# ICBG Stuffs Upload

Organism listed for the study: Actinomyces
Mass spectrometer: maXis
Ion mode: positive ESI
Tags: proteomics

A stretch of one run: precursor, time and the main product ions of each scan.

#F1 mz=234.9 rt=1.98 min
++++, >50%: m/z 139.0	168.9	180.9	216.9	234.9
+++, 20-50%: m/z 59.5	133.9	167.9	196.9	219.0

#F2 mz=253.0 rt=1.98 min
++++, >50%: m/z 198.9	216.9	234.9
+++, 20-50%: m/z 194.9
++, 5-20%: m/z 94.4	117.4	132.9	166.0	182.9	200.9

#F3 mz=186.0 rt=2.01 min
++++, >50%: m/z 125.0	134.0	143.0
+++, 20-50%: m/z 89.0	107.0	116.5	116.9	121.0	125.5	157.0

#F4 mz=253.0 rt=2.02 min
++++, >50%: m/z 198.9	216.9	234.9	235.9
+++, 20-50%: m/z 49.2	161.1	180.9	208.9	234.8	253.0

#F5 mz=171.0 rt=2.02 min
++++, >50%: m/z 89.5	98.0	116.0	116.9	118.0	134.9	153.0
+++, 20-50%: m/z 116.6	118.9	125.0

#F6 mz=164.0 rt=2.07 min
++++, >50%: m/z 134.0	143.0
+++, 20-50%: m/z 98.0	107.0	114.0	118.9	134.5	136.9	143.0	163.9

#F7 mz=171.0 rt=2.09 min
++++, >50%: m/z 116.9	134.0	135.0	143.0
+++, 20-50%: m/z 119.0	134.0	134.9	138.4	152.9	165.3

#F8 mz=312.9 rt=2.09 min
++++, >50%: m/z 276.9	294.9
+++, 20-50%: m/z 213.9	254.9	257.0	259.9	270.9	278.9	279.9	312.9

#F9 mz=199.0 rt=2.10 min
++++, >50%: m/z 157.0	175.0	177.0
+++, 20-50%: m/z 49.0	121.0	123.0	134.9	157.4	159.0	172.0

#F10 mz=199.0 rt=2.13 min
++++, >50%: m/z 139.0	175.0
+++, 20-50%: m/z 54.9	104.0	117.5	141.0	157.0	159.0	184.4	194.9

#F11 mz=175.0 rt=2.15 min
++++, >50%: m/z 157.0	175.0
+++, 20-50%: m/z 60.6	121.0	125.0	126.0	134.9	139.0	139.9	143.0

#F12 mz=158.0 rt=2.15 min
++++, >50%: m/z 125.5	134.0
+++, 20-50%: m/z 89.0	93.5	115.5	116.5	123.0	126.0	134.5	139.0
